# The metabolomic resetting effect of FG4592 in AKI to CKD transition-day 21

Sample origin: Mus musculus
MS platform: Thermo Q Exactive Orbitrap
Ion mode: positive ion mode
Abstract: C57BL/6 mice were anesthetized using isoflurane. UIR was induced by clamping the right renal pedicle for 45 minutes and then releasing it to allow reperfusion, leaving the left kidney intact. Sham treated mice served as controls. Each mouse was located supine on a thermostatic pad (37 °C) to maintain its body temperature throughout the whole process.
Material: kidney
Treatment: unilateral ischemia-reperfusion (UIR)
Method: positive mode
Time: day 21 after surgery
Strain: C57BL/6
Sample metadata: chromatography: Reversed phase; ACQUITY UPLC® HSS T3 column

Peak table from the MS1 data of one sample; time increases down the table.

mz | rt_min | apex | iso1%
114.1 | 2.15 | 6.0e5 | -
269.1 | 2.15 | 5.9e5 | -
322.1 | 2.15 | 2.9e5 | -
398.1 | 2.15 | 2.0e5 | -
187.1 | 2.15 | 1.9e5 | -
144.1 | 2.17 | 1.6e6 | 10
230.1 | 2.17 | 9.7e5 | -
166.1 | 2.17 | 7.0e5 | -
169.0 | 2.17 | 6.1e5 | -
89.1 | 2.17 | 5.3e5 | -
224.1 | 2.17 | 5.1e5 | -
129.1 | 2.17 | 3.1e5 | -
98.1 | 2.17 | 3.0e5 | -
174.1 | 2.17 | 2.7e5 | -
167.1 | 2.17 | 1.9e5 | -
128.1 | 2.19 | 1.3e6 | -
230.1 | 2.19 | 1.0e6 | -
140.1 | 2.19 | 3.0e5 | -
169.1 | 2.19 | 2.8e5 | -
195.1 | 2.19 | 1.8e5 | -
126.1 | 2.19 | 1.8e5 | -
546.3 | 2.19 | 1.8e5 | -
205.1 | 2.22 | 2.7e6 | -
132.1 | 2.22 | 2.5e6 | -
102.1 | 2.22 | 1.9e6 | -
116.1 | 2.22 | 1.9e6 | -
155.0 | 2.22 | 1.2e6 | 21
144.1 | 2.22 | 1.0e6 | 15
151.1 | 2.22 | 6.8e5 | -
199.2 | 2.22 | 6.3e5 | -
193.0 | 2.22 | 5.6e5 | -
190.0 | 2.22 | 5.5e5 | -
167.1 | 2.22 | 3.4e5 | -
196.1 | 2.22 | 2.6e5 | -
125.1 | 2.22 | 2.4e5 | -
170.1 | 2.22 | 2.2e5 | -
172.2 | 2.22 | 1.9e5 | -
127.0 | 2.24 | 2.7e6 | 10
99.0 | 2.24 | 1.8e6 | 15
183.0 | 2.24 | 1.0e6 | -
130.1 | 2.24 | 8.9e5 | -
87.0 | 2.24 | 5.5e5 | -
162.1 | 2.24 | 3.6e5 | -
140.0 | 2.24 | 3.3e5 | -
140.0 | 2.24 | 2.2e5 | -
205.1 | 2.27 | 2.9e6 | -
116.1 | 2.27 | 2.0e6 | -
102.1 | 2.27 | 1.8e6 | -
114.1 | 2.27 | 1.3e6 | -
224.1 | 2.27 | 1.0e6 | -
107.1 | 2.27 | 5.7e5 | -
99.1 | 2.27 | 3.9e5 | -
169.1 | 2.27 | 3.1e5 | -
155.1 | 2.27 | 2.7e5 | -
100.1 | 2.27 | 2.5e5 | -
211.1 | 2.27 | 2.0e5 | -
314.1 | 2.29 | 3.6e5 | -
140.1 | 2.29 | 3.5e5 | -
221.1 | 2.29 | 3.5e5 | -
234.9 | 2.29 | 3.1e5 | -
147.1 | 2.29 | 2.7e5 | -
145.1 | 2.32 | 2.3e6 | -
144.1 | 2.32 | 1.1e6 | -
156.0 | 2.32 | 5.4e5 | -
158.1 | 2.32 | 5.3e5 | -
135.1 | 2.32 | 2.7e5 | -
194.1 | 2.34 | 3.4e6 | 10
364.1 | 2.34 | 5.0e5 | -
125.1 | 2.34 | 3.0e5 | -
263.1 | 2.34 | 2.4e5 | -
179.1 | 2.34 | 2.3e5 | -
127.0 | 2.37 | 2.7e6 | 10
224.1 | 2.37 | 1.1e6 | 15
174.1 | 2.37 | 9.3e5 | 11
111.1 | 2.37 | 5.2e5 | -
229.2 | 2.37 | 4.5e5 | -
199.2 | 2.37 | 4.3e5 | -
141.1 | 2.37 | 1.8e5 | -
195.1 | 2.39 | 4.5e5 | -
176.1 | 2.39 | 4.3e5 | -
153.1 | 2.39 | 3.3e5 | -
128.1 | 2.42 | 1.4e6 | -
204.1 | 2.42 | 9.9e5 | -
129.0 | 2.42 | 9.3e5 | -
190.1 | 2.42 | 3.9e5 | 23
98.1 | 2.42 | 3.2e5 | -
133.1 | 2.42 | 3.0e5 | -
168.1 | 2.42 | 2.7e5 | -
231.0 | 2.42 | 2.3e5 | -
114.0 | 2.44 | 1.6e6 | 16
153.0 | 2.44 | 1.5e6 | -
224.1 | 2.44 | 1.2e6 | 14
325.2 | 2.44 | 7.5e5 | -
213.1 | 2.44 | 5.8e5 | -
166.1 | 2.44 | 5.6e5 | -
301.1 | 2.44 | 5.3e5 | 22
237.2 | 2.44 | 5.0e5 | -
276.1 | 2.44 | 4.1e5 | -
222.1 | 2.44 | 3.6e5 | -
187.1 | 2.44 | 3.1e5 | -
